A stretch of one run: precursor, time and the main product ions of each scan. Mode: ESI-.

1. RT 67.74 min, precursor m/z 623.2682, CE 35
605.4356 <441> 589.4218 <1251> 579.3656 <4179> 577.0279 <429> 571.7531 <407> 545.4763 <890> 527.3887 <2514> 457.3257 <463> 423.2552 <633> 415.3337 <508> 381.2246 <8637> 363.1318 <9999> 362.2627 <1227> 347.2769 <970> 329.1533 <5390> 328.2878 <817> 311.2791 <1252> 267.1773 <409>

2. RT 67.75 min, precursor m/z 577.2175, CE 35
559.1675 <3337> 533.4177 <1910> 515.2861 <480> 459.2355 <9999> 455.4644 <819> 441.1863 <1966> 425.1802 <495> 415.2677 <1589> 403.3143 <4089>

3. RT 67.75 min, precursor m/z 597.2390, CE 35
579.3040 <4711> 578.3351 <843> 575.5573 <818> 565.0798 <1738> 553.3721 <5380> 547.2553 <764> 544.5972 <835> 535.3351 <3479> 521.3962 <3020> 519.2000 <1660> 501.1614 <2363> 491.4662 <1227> 483.4737 <747> 433.3450 <719> 391.3715 <1615> 367.1147 <878> 357.2450 <4902> 347.1465 <3776> 346.3044 <1731> 339.2733 <889> 321.0903 <2333> 313.1584 <9999> 309.2825 <684> 289.2861 <2234> 275.1709 <915> 239.1755 <6474> 237.0253 <2499> 221.0793 <643>

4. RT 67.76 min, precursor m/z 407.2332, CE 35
389.2617 <3198> 361.2460 <9999> 345.4215 <1117> 343.2900 <483> 311.0697 <1393>

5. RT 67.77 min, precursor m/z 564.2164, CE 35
551.4706 <424> 545.9753 <2436> 538.3874 <498> 535.9797 <642> 530.5347 <762> 521.4772 <1416> 518.0521 <481> 446.3108 <663> 444.3053 <3745> 443.0798 <705> 432.2704 <886> 431.1750 <1725> 413.9833 <756> 409.2073 <505> 386.1416 <551> 271.1914 <745> 270.0167 <9999> 269.0914 <8949>

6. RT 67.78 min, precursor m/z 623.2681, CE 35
605.3525 <1805> 589.4362 <1003> 579.4116 <4123> 545.2139 <784> 527.3699 <536> 441.3442 <604> 415.3060 <800> 381.1621 <9999> 366.9766 <434> 363.2241 <8861> 362.1128 <574> 347.1864 <606> 329.2272 <5385> 328.2529 <625> 311.2281 <862>

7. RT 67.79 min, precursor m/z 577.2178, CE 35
559.3347 <1622> 533.4186 <1239> 515.3023 <823> 459.2875 <9999> 455.3602 <531> 441.1859 <716> 415.3160 <1636> 403.3260 <3322>

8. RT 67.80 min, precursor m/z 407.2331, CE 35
389.3421 <1976> 361.1704 <9999> 345.3185 <950> 343.2915 <616> 310.9950 <1166>

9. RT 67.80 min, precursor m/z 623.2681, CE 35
606.3097 <1224> 605.4876 <1522> 590.4368 <809> 589.4569 <1326> 580.4622 <2910> 579.3495 <3691> 577.7422 <932> 571.6640 <754> 546.2894 <632> 545.3738 <1680> 528.4134 <408> 527.2032 <1340> 457.0637 <1505> 441.2394 <482> 418.3070 <419> 417.3099 <451> 415.4536 <1121> 382.2245 <3239> 381.2040 <9999> 364.2311 <2468> 363.1472 <9193> 362.1082 <500> 345.0699 <554> 330.2697 <1477> 329.2383 <4538> 244.2372 <422> 233.1485 <508> 227.0138 <440>

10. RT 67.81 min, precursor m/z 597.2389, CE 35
579.3373 <5595> 578.1652 <1058> 576.5916 <2453> 565.2676 <4101> 561.0993 <1132> 553.4575 <8725> 552.7888 <1387> 535.3093 <4685> 521.5003 <2319> 520.7476 <2763> 519.0667 <2057> 501.3974 <1144> 476.0342 <1983> 446.2796 <1446> 410.4722 <1335> 397.3987 <1150> 356.9659 <3344> 347.2608 <3701> 339.3328 <1871> 322.8384 <977> 321.2910 <8920> 313.1849 <9999> 294.9700 <1250> 275.2809 <1850> 274.1464 <1534> 257.2327 <1782> 239.0804 <5898> 231.0801 <1110>

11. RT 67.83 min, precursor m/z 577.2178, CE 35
559.2382 <2272> 533.4061 <1678> 515.2717 <1152> 505.4503 <528> 459.1837 <9999> 455.3771 <521> 441.2173 <1040> 415.3071 <1289> 403.1922 <3447>

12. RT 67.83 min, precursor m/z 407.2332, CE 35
389.2923 <2389> 361.2359 <9999> 310.9449 <918>

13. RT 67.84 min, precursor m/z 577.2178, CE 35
560.1153 <2632> 559.1796 <821> 534.4630 <1910> 533.4849 <1036> 516.5047 <841> 515.2424 <514> 460.2383 <9999> 459.2103 <5888> 456.3946 <532> 442.3353 <576> 441.2917 <538> 416.3188 <958> 415.3463 <647> 404.2684 <3383> 403.2553 <1069> 372.3808 <821>

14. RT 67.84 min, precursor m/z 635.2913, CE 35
617.2076 <425> 575.4850 <584> 359.2975 <2079> 275.0934 <9999> 274.1133 <467> 257.0740 <2246> 213.0692 <481>

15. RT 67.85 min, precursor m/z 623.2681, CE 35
606.2997 <796> 605.4311 <1237> 590.5001 <519> 589.4328 <2248> 580.4256 <3188> 579.1922 <3496> 571.4787 <1116> 533.3751 <586> 528.2670 <954> 527.3983 <1139> 457.2098 <950> 441.3134 <449> 416.3536 <480> 415.3629 <619> 390.4219 <441> 382.2090 <3737> 381.1621 <9999> 364.1106 <1704> 363.1727 <9267> 355.3117 <468> 347.3220 <1044> 345.1767 <526> 330.1005 <1305> 329.1662 <3537> 311.9771 <870> 311.1550 <983> 201.2134 <740> 198.9867 <588>

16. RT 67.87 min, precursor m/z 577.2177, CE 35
560.2829 <1749> 534.3303 <1770> 533.3637 <740> 516.3563 <1137> 515.3146 <648> 506.2731 <403> 460.3060 <9999> 459.2155 <5229> 455.9855 <481> 442.2725 <823> 441.3500 <443> 416.3375 <1642> 404.2240 <3498> 403.2748 <951>

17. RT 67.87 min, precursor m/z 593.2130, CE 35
576.1750 <763> 575.4129 <3310> 561.5217 <1164> 549.3244 <2676> 548.1062 <641> 533.0080 <674> 531.2518 <5527> 517.4557 <1262> 505.2746 <1282> 489.1589 <1338> 487.3829 <1500> 475.3002 <4419> 473.6736 <1050> 465.2940 <1377> 457.2670 <2025> 443.2109 <9999> 431.4777 <1050> 430.8630 <832> 419.2571 <4641> 413.2302 <2898> 399.3577 <4609> 387.2856 <1886> 385.2233 <679> 378.9708 <1256> 375.3122 <774> 301.3132 <986> 299.1927 <885> 291.2610 <948>

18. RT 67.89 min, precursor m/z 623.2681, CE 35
606.3494 <1422> 605.3082 <1739> 603.5731 <679> 589.4097 <1302> 580.6099 <4936> 579.9824 <2127> 579.3713 <2529> 578.3312 <1197> 546.3372 <1963> 528.2205 <1332> 527.4136 <1426> 524.4023 <1038> 502.9017 <1623> 457.3683 <889> 440.9893 <731> 389.4001 <1006> 382.1964 <8334> 381.2842 <9999> 380.3113 <721> 364.1973 <5200> 363.1415 <7587> 344.9726 <980> 330.2336 <1348> 329.2198 <4218> 327.9277 <1180> 233.0188 <1332> 201.1417 <1182> 183.1313 <1272>

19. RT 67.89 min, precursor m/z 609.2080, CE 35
590.8942 <1747> 565.2911 <6015> 563.0043 <745> 549.3649 <839> 546.9702 <1669> 535.4330 <722> 521.2422 <1237> 503.4648 <1383> 493.3992 <532> 490.9683 <1209> 485.2928 <1542> 475.7361 <550> 473.2502 <1213> 463.0630 <987> 457.1843 <1011> 447.3743 <9999> 446.7460 <2385> 439.1032 <527> 435.2144 <1383> 429.3333 <2856> 419.1621 <1280> 417.7897 <578> 403.3411 <802> 395.3055 <533> 379.3649 <1737> 366.0665 <578> 327.0572 <669> 321.0024 <773>

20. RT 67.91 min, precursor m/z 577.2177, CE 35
560.2244 <1941> 559.4254 <1411> 534.3250 <1748> 533.3305 <740> 516.2454 <1058> 515.3320 <597> 505.4324 <534> 460.2966 <9999> 459.2214 <7162> 456.2982 <422> 442.2364 <959> 441.1575 <970> 416.3620 <1202> 415.2007 <910> 404.3297 <2971> 403.2126 <1753> 397.4866 <517>

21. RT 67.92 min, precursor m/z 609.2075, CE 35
591.4307 <1903> 590.4421 <1177> 576.5479 <517> 573.2385 <994> 565.4014 <4130> 564.6099 <666> 547.3030 <509> 531.3569 <668> 519.2725 <496> 487.3551 <871> 481.2986 <504> 479.2747 <837> 473.2198 <1863> 470.4813 <839> 463.0114 <565> 457.0544 <613> 447.2913 <9999> 445.3148 <524> 439.4480 <604> 435.4225 <3044> 432.9731 <501> 429.2017 <1224> 415.6841 <509> 407.3223 <501> 386.8266 <583> 381.3115 <2182> 359.4187 <521> 259.2711 <659>

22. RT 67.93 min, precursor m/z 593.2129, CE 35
575.4576 <1185> 565.7319 <512> 561.2497 <754> 556.6859 <664> 549.2933 <6054> 547.3062 <1942> 531.3647 <1885> 513.1417 <596> 505.3044 <699> 477.3323 <1262> 475.2791 <3813> 472.6873 <744> 461.2441 <657> 457.5342 <512> 456.9319 <2783> 443.2969 <9999> 431.1438 <2116> 423.2505 <622> 419.1714 <5678> 413.2871 <5820> 403.3274 <819> 399.2333 <3994> 387.2989 <1460> 379.0270 <1150> 375.3321 <933> 351.2845 <1900> 313.2174 <997> 299.2197 <1315>

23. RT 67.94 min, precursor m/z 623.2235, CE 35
605.1514 <1791> 591.2267 <653> 589.2760 <1979> 579.2908 <4138> 578.4216 <948> 571.5676 <457> 551.4070 <655> 549.1904 <466> 544.9503 <971> 527.2562 <1538> 501.4673 <589> 493.2510 <1467> 457.8561 <928> 454.9236 <477> 441.2905 <1137> 431.8100 <462> 415.2414 <610> 389.4210 <703> 381.2604 <9999> 363.2726 <9164> 362.1583 <1479> 347.3118 <1549> 345.3658 <901> 340.3701 <582> 329.2610 <7231> 293.2757 <569> 233.1417 <765> 214.9218 <508>

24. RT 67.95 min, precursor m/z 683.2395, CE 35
665.1905 <3330> 647.1790 <893> 425.1104 <9999> 407.2560 <8017> 406.6505 <2151> 389.1650 <6606> 388.2010 <611> 355.0022 <914> 337.2202 <1183> 309.2452 <1056>

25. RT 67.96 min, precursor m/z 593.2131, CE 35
575.3210 <1904> 561.3419 <659> 549.2680 <2881> 547.6782 <546> 532.1482 <457> 531.1951 <2191> 521.1301 <637> 496.0883 <447> 491.0222 <730> 487.4360 <501> 477.4724 <498> 475.3101 <4499> 457.1522 <1466> 443.3286 <9999> 431.2734 <2027> 419.1696 <5214> 413.3012 <3449> 399.3651 <4196> 387.3677 <1344> 379.1950 <439> 375.3958 <802> 351.1956 <1565> 329.1321 <431> 319.2204 <438> 313.2161 <1100> 299.2062 <512> 273.2795 <593>

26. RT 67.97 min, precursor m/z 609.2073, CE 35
591.3556 <2373> 590.4732 <737> 565.2886 <1678> 564.4606 <480> 503.4118 <465> 473.0397 <2223> 457.4135 <475> 447.2368 <9999> 435.1818 <838> 429.3370 <1151> 419.2448 <412> 405.2469 <691> 385.4359 <665> 381.3063 <551> 357.3089 <1120>

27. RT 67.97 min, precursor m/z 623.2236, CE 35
605.2513 <918> 603.5599 <503> 589.2645 <797> 579.3004 <3769> 577.4571 <1803> 576.8190 <494> 571.5601 <604> 563.2181 <1214> 561.1791 <638> 457.1996 <673> 446.5096 <424> 433.2433 <454> 415.2443 <1007> 381.2673 <9999> 380.4087 <1527> 363.1151 <8129> 347.2449 <615> 346.2076 <1066> 329.2119 <3877> 311.1531 <1583> 233.2209 <548>

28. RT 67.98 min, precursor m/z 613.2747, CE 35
609.2939 <994> 607.1756 <1207> 598.5466 <2472> 597.8895 <4257> 595.3301 <2373> 594.4641 <6572> 581.4061 <1377> 577.7859 <1963> 569.2864 <6713> 567.0551 <1560> 565.3848 <1077> 553.3181 <3698> 543.1682 <9999> 536.0616 <3156> 519.2336 <5219> 517.3192 <2328> 511.0490 <866> 497.5716 <1656> 489.5219 <998> 481.8790 <1701> 479.0729 <857> 449.3088 <4985> 443.3076 <1761> 437.0226 <954> 417.0206 <2895> 361.1924 <1639> 341.3146 <1609> 333.1611 <1710>

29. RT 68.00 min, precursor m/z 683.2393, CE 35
665.1818 <3354> 647.3031 <676> 425.1542 <9999> 407.0622 <9023> 389.1717 <8490> 355.2601 <741> 337.1510 <889> 309.1834 <1171>

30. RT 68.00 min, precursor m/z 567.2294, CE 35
551.5574 <573> 549.8155 <1084> 549.1747 <4968> 539.3514 <951> 531.0599 <1171> 523.4964 <2771> 522.6032 <1053> 521.2294 <2116> 504.1666 <688> 497.4432 <575> 476.8924 <746> 469.4630 <1261> 440.1877 <511> 434.0218 <682> 429.0485 <679> 425.4070 <929> 417.3345 <2499> 407.2324 <776> 399.4366 <785> 396.7928 <3027> 388.1783 <489> 312.8406 <597> 308.9540 <9999> 307.0618 <4919> 274.9913 <2280> 256.9915 <1211> 213.1490 <497> 207.2441 <855>

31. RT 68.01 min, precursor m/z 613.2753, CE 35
596.3798 <4367> 595.2954 <2807> 594.5206 <6757> 589.7295 <3012> 581.3285 <2654> 569.9444 <1882> 569.2437 <9999> 568.4798 <8920> 567.2397 <7563> 566.3701 <3254> 536.8236 <1788> 525.3912 <6855> 507.6051 <1903> 503.1530 <5854> 501.5099 <2237> 446.0676 <2225> 437.2079 <3808> 425.8978 <4018> 413.1891 <1836> 410.1144 <2086> 403.1300 <1529> 385.4652 <2209> 315.2863 <2890> 287.1048 <1964> 283.0362 <1839> 270.9193 <3203> 229.1381 <1410> 214.1982 <5507>

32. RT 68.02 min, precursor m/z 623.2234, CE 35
605.1340 <854> 586.2405 <409> 579.6147 <1443> 576.6275 <591> 575.1186 <511> 563.2563 <411> 527.4002 <944> 487.0885 <407> 485.4084 <544> 475.3779 <606> 473.3707 <482> 433.8525 <437> 381.0732 <9999> 362.9169 <3278> 334.2645 <474> 217.1219 <455> 214.9775 <421>

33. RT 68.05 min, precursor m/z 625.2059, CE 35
505.1491 <5668> 461.2285 <8588> 385.0453 <428> 367.1945 <9149> 353.2878 <763> 341.2432 <9999> 326.1199 <472>

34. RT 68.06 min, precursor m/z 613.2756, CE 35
595.2201 <9999> 594.1393 <2202> 581.4119 <1165> 569.3854 <3427> 567.0155 <1811> 559.2326 <806> 553.2012 <1755> 552.2507 <892> 539.4861 <815> 535.3126 <1144> 526.2567 <1101> 525.4153 <2080> 521.3906 <1279> 508.1711 <1010> 505.4803 <1227> 495.5095 <2384> 488.8798 <2120> 477.5554 <1110> 469.7543 <1044> 442.3048 <4792> 439.0618 <3549> 431.2120 <1514> 374.0095 <807> 339.0915 <1077> 290.7949 <1311> 277.3189 <1584> 242.1555 <1077> 238.9211 <812>

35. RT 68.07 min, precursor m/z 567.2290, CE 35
549.6989 <2790> 549.0252 <3464> 539.0907 <953> 531.3447 <757> 523.3946 <1859> 522.7176 <1236> 521.1473 <2126> 505.1900 <2368> 489.4935 <1987> 482.5557 <2544> 481.0109 <1495> 479.0787 <1544> 473.2370 <1019> 471.2595 <1305> 470.4244 <3530> 469.5541 <1243> 425.1415 <942> 403.4176 <729> 391.2188 <1631> 361.2834 <1317> 349.3189 <727> 335.3149 <1893> 309.1572 <9999> 308.0062 <1950> 307.0364 <2048> 291.2908 <1937> 180.9356 <953> 172.8669 <1235>

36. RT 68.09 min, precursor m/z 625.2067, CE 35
505.1729 <5439> 461.3098 <8622> 367.1883 <9999> 353.1740 <574> 341.1622 <9921>

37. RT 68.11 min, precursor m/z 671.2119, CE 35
656.6220 <1047> 654.7823 <2199> 653.3917 <7580> 641.2939 <3106> 639.4992 <2679> 627.2189 <2803> 625.3725 <1707> 624.4690 <3274> 610.5526 <1285> 608.3325 <1900> 595.3203 <2164> 593.8872 <2595> 575.3469 <9999> 566.2193 <1119> 548.5402 <2149> 547.5902 <5076> 541.6469 <1412> 536.1586 <4469> 523.0794 <1047> 509.5523 <4013> 503.2225 <2065> 413.1727 <1200> 397.9586 <1667> 391.3610 <2450> 379.1573 <4328> 361.0409 <2724> 341.2512 <4722> 308.7832 <2292>

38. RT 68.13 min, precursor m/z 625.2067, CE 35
505.2482 <5424> 461.2266 <8930> 446.3314 <423> 367.1807 <9999> 353.2056 <715> 341.2518 <9916> 326.2854 <595>

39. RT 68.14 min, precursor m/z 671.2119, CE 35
656.4562 <819> 653.6840 <6108> 648.7918 <950> 641.5143 <1344> 627.3906 <4372> 626.5742 <4716> 625.5363 <9999> 624.4792 <9428> 616.6242 <2270> 607.5591 <2817> 586.5953 <2261> 585.1539 <749> 583.3361 <2347> 575.5450 <6801> 562.8838 <1731> 541.4818 <1523> 530.8502 <953> 463.5673 <1626> 451.1306 <1512> 447.3215 <1827> 405.4453 <1648> 387.2531 <1969> 379.2587 <2639> 315.3076 <4431> 308.9802 <3752> 302.1368 <1122> 297.1556 <1516> 293.2129 <1559>

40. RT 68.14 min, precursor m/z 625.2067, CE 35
506.3138 <1582> 505.1812 <5424> 462.3386 <1979> 461.2509 <8217> 385.1057 <418> 368.2189 <1853> 367.1949 <8749> 353.2337 <632> 342.2969 <1822> 341.1795 <9999>

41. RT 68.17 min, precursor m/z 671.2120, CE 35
655.5664 <776> 654.7699 <2475> 653.6860 <4775> 652.9891 <1763> 641.2422 <4028> 639.1692 <776> 627.0110 <7719> 625.6274 <1883> 621.0107 <3293> 609.5046 <1431> 603.4807 <5595> 580.9195 <1234> 575.0526 <4160> 563.2384 <3889> 562.5704 <9999> 553.5855 <5956> 541.1157 <6908> 519.3675 <777> 505.3675 <3635> 498.3525 <5751> 395.2852 <972> 353.3805 <1034> 329.2869 <1885> 311.2960 <708> 252.1026 <3632>

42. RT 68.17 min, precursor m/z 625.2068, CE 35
506.1866 <1411> 505.1671 <6225> 462.2805 <2412> 461.2207 <8998> 385.1131 <637> 368.1330 <2063> 367.0904 <9999> 353.1647 <478> 342.2720 <1704> 341.1852 <9989>

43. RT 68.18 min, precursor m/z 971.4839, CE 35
948.3549 <9999> 933.1511 <7211> 927.9695 <2134> 925.2899 <5102> 909.9650 <905> 893.4769 <1771> 885.0490 <5126> 882.6099 <6816> 871.6519 <5322> 861.1298 <1420> 841.3248 <3989> 833.1530 <3176> 824.3978 <1655> 823.4811 <2284> 809.4166 <4062> 794.5446 <1260> 763.2167 <2398> 729.4277 <7890> 713.2835 <1599> 694.8013 <2798> 692.7681 <1426> 679.4540 <4123> 658.3309 <1083> 655.5048 <4257> 647.3380 <2688> 465.4160 <1721> 463.2961 <1477> 309.2572 <5683>

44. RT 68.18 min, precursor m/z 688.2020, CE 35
625.3336 <9999>

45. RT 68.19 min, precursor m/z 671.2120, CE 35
657.2910 <641> 654.3713 <9921> 653.3751 <3186> 635.6498 <6498> 626.3641 <8217> 624.2568 <1797> 619.5502 <2116> 609.2428 <1150> 600.1780 <2026> 586.4288 <9999> 582.2275 <1035> 575.4885 <5532> 568.4943 <2005> 553.4049 <640> 520.2418 <1103> 488.5092 <878> 475.5280 <2081> 473.2291 <687> 457.2649 <2455> 445.3419 <2088> 423.4792 <1012> 310.8432 <752>

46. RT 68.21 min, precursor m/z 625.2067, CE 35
506.2601 <2109> 505.2127 <6293> 462.2635 <2127> 461.2461 <8300> 368.2916 <2154> 367.1978 <9999> 353.2607 <709> 342.2181 <1813> 341.1922 <9613>

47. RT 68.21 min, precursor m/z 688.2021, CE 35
625.3217 <9999>

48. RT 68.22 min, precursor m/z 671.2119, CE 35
654.5562 <3281> 653.9283 <8515> 644.1503 <6777> 643.4219 <1592> 634.1210 <4282> 628.6696 <3274> 627.0283 <4455> 625.9636 <915> 613.4760 <8817> 612.4197 <1929> 593.6030 <5634> 577.4191 <6450> 576.4846 <1468> 551.4243 <3525> 478.2029 <2680> 465.3174 <834> 455.4059 <2768> 443.2691 <4096> 372.4181 <1183> 364.1550 <3523> 355.2117 <3017> 341.1105 <9999> 309.1515 <2178>

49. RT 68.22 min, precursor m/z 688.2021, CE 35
626.3718 <8466> 625.2820 <9999>

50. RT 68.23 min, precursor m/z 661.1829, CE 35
625.3409 <9999>

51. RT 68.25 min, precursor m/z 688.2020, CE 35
625.3187 <9999>

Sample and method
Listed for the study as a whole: Petroselinum crispum, blank sample
Instrument: LTQ-FT (Thermo Fisher Scientific)
Sample: cultivar: Paramount; tissue: root; organism: Petroselinum crispum
Project: LC-MS analysis of parsley
